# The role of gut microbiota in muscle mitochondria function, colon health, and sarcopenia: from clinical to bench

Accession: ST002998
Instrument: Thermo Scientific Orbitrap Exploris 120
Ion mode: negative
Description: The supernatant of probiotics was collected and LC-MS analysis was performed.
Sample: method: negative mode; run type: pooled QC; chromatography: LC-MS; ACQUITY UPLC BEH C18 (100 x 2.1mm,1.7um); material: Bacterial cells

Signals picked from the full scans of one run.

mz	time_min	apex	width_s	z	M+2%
929.5	3.44	5.1e5	3	-	-
1067.0	3.45	2.6e6	3	1	-
70.3	3.45	2.5e6	4	-	-
411.0	3.45	1.9e6	7	-	-
698.0	3.45	1.8e6	5	-	-
181.0	3.45	1.7e6	9	-	-
591.0	3.45	1.7e6	5	-	-
79.4	3.45	1.5e6	4	-	-
862.0	3.45	1.4e6	3	-	-
263.0	3.45	1.2e6	7	-	-
780.0	3.45	1.1e6	4	-	-
458.1	3.45	9.7e5	5	-	-
616.0	3.45	9.3e5	5	-	-
127.0	3.45	9.3e5	7	-	-
891.5	3.45	8.2e5	4	-	-
1091.0	3.45	8.2e5	4	-	-
833.0	3.45	7.9e5	4	-	-
944.0	3.45	7.6e5	3	-	-
1002.6	3.45	7.5e5	3	-	-
537.0	3.45	7.2e5	5	-	-
845.0	3.45	7.1e5	5	-	-
944.5	3.45	6.2e5	5	-	-
1173.0	3.45	4.9e5	4	-	-
779.0	3.45	4.8e5	5	-	-
619.0	3.45	4.8e5	5	-	-
70.4	3.45	4.2e5	3	-	-
874.5	3.45	3.9e5	3	-	-
673.0	3.45	2.9e5	6	-	-
212.1	3.46	2.1e6	6	-	-
856.1	3.46	1.8e6	3	1	-
927.0	3.46	1.2e6	4	-	-
376.1	3.46	1.1e6	2	-	-
750.9	3.46	9.5e5	4	-	-
938.1	3.46	9.0e5	4	-	-
780.5	3.46	7.8e5	5	-	-
862.5	3.46	7.7e5	4	-	-
809.5	3.46	7.5e5	3	-	-
874.0	3.46	7.5e5	5	-	-
821.5	3.46	7.5e5	7	-	-
455.0	3.46	6.9e5	5	-	-
710.0	3.46	6.6e5	5	-	-
697.0	3.46	6.2e5	6	-	-
838.5	3.46	6.1e5	3	-	-
269.1	3.46	6.0e5	5	-	-
452.0	3.46	5.8e5	5	-	-
271.1	3.46	5.8e5	3	-	-
1126.1	3.46	5.6e5	3	-	-
792.5	3.46	4.6e5	3	-	-
968.0	3.46	3.9e5	5	-	-
949.6	3.46	3.0e5	5	-	-
505.1	3.47	1.9e6	2	-	-
423.1	3.47	1.7e6	2	-	-
587.1	3.47	1.6e6	2	-	-
183.0	3.47	8.9e5	3	-	-
751.3	3.47	8.9e5	8	-	-
1020.1	3.47	6.1e5	4	-	-
441.2	3.48	1.2e6	3	-	-
380.1	3.48	8.5e5	2	-	-
443.2	3.48	5.8e5	3	-	-
403.0	3.48	3.9e5	2	-	-
329.0	3.48	2.6e5	5	-	-
213.1	3.49	8.6e5	2	-	-
403.2	3.49	5.6e5	3	-	-
504.2	3.49	4.2e5	6	-	-
226.1	3.50	2.0e6	3	-	-
370.2	3.50	1.9e6	3	-	-
552.3	3.50	1.4e6	3	1	-
569.3	3.50	8.4e5	3	-	-
392.2	3.50	7.6e5	3	-	-
472.2	3.50	6.8e5	3	1	-
399.2	3.50	6.7e5	3	-	-
710.4	3.50	5.7e5	5	-	-
343.2	3.50	5.6e5	7	-	-
250.1	3.50	5.6e5	3	-	-
372.1	3.50	5.2e5	6	-	-
459.2	3.50	4.7e5	3	1	-
653.3	3.50	4.3e5	4	-	-
499.3	3.50	3.9e5	3	-	-
591.2	3.50	3.4e5	3	-	-
314.1	3.50	3.1e5	8	-	-
72.0	3.50	2.8e5	5	-	-
494.2	3.50	2.5e5	3	-	-
368.2	3.50	2.5e5	7	-	-
481.2	3.50	2.5e5	3	-	-
636.4	3.50	2.2e5	3	-	-
321.1	3.50	2.1e5	3	-	-
1091.1	3.50	2.0e5	3	-	-
324.1	3.50	2.0e5	8	-	-
195.1	3.51	2.5e6	3	-	-
305.1	3.51	1.8e6	2	-	-
356.1	3.51	1.6e6	3	-	-
242.1	3.51	1.5e6	3	-	-
344.2	3.51	1.5e6	3	-	-
286.2	3.51	1.2e6	3	-	-
228.1	3.51	9.9e5	3	-	-
429.2	3.51	9.8e5	2	-	-
560.3	3.51	9.7e5	6	1	-
147.0	3.51	8.0e5	2	-	-
534.3	3.51	7.1e5	3	-	-
724.4	3.51	5.8e5	3	1	-
